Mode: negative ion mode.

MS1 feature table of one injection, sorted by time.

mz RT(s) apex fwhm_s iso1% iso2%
145.928 690 1.0e1 5 - -
177.847 690 6.1e0 8 - -
308.756 690 4.4e0 3 - -
164.838 691 8.9e0 5 - -
216.856 691 1.2e1 4 - -
136.898 691 1.0e1 5 - -
157.870 691 5.1e0 4 - -
160.842 692 2.1e1 4 - -
123.898 692 6.4e0 4 - -
152.907 692 3.0e0 5 - -
179.845 692 7.1e0 4 - -
159.868 693 9.1e0 4 - -
311.177 693 9.1e0 4 - -
486.281 693 3.0e0 5 - -
100.934 693 3.1e1 7 - -
173.872 693 1.4e1 4 - -
112.986 693 1.1e1 3 - -
199.855 694 1.4e1 6 - -
272.787 694 9.1e0 4 - -
341.713 694 4.1e0 3 - -
653.384 694 2.7e1 8 - -
173.873 694 1.4e1 9 - -
153.876 694 9.1e0 6 - -
168.839 695 1.1e1 4 - -
163.845 695 6.1e0 7 - -
102.948 696 2.6e1 30 - -
101.934 696 1.2e1 6 - -
172.826 696 8.1e0 4 - -
135.899 696 7.1e0 6 - -
160.844 697 1.9e1 5 - -
161.859 697 1.6e1 7 - -
112.983 697 1.1e1 4 - -
146.939 698 1.4e1 6 - -
134.992 698 7.2e0 4 - -
123.901 698 7.1e0 4 - -
162.839 698 2.5e1 6 - -
170.835 698 1.7e1 3 - -
195.815 698 1.6e1 6 - -
145.930 698 1.1e1 3 - -
113.928 698 9.1e0 3 - -
162.986 698 8.1e0 3 - -
187.852 699 1.1e1 4 - -
405.265 700 1.5e1 6 - -
200.855 700 1.1e1 7 - -
162.842 700 2.3e1 6 - -
155.890 700 4.1e0 5 - -
125.925 701 2.0e1 2 - -
125.877 702 2.9e1 5 - -
153.876 702 1.3e1 3 - -
205.843 702 9.1e0 4 - -
137.008 702 3.1e1 32 - -
199.855 702 2.1e1 4 - -
103.921 702 1.2e1 6 - -
1009.516 702 5.1e0 4 - -
689.380 702 3.0e0 4 - -
117.929 703 3.3e1 17 - -
297.158 703 2.4e1 5 - -
699.385 703 1.9e1 3 - -
161.870 703 8.1e0 4 - -
178.978 704 8.8e0 3 - -
127.868 704 1.7e1 5 - -
405.260 704 1.4e1 4 - -
136.890 706 2.5e1 4 - -
151.873 706 4.1e0 4 - -
653.373 706 1.1e1 4 - -
151.883 706 6.4e0 9 - -
117.927 707 3.3e1 11 - -
137.011 707 3.2e1 14 - -
266.150 707 1.1e1 3 - -
274.791 707 6.1e0 3 - -
125.932 708 2.0e1 8 - -
128.933 708 5.1e0 4 - -
187.975 708 4.1e0 4 - -
187.861 708 1.0e1 5 - -
207.836 709 1.1e1 5 - -
118.995 709 9.1e0 5 - -
112.988 709 8.1e0 12 - -
174.830 709 8.1e0 3 - -
297.157 709 1.9e1 6 - -
178.980 709 8.8e0 5 - -
791.480 709 6.1e0 5 - -
125.930 710 2.2e1 7 - -
199.857 710 2.1e1 5 - -
127.870 711 1.9e1 19 - -
170.830 711 1.7e1 7 - -
112.983 711 8.1e0 7 - -
270.873 711 4.2e0 4 - -
160.840 711 2.9e1 3 - -
117.930 711 2.7e1 8 - -
125.874 711 2.4e1 9 - -
197.810 711 1.9e1 3 - -
172.831 712 1.1e1 8 - -
206.824 712 7.1e0 4 - -
127.903 712 5.9e0 3 - -
143.870 712 7.1e0 5 - -
637.173 712 3.0e0 4 - -
168.834 713 1.3e1 4 - -
653.373 713 2.0e1 6 - -
195.813 713 2.0e1 11 - -
405.271 713 1.6e1 5 - -
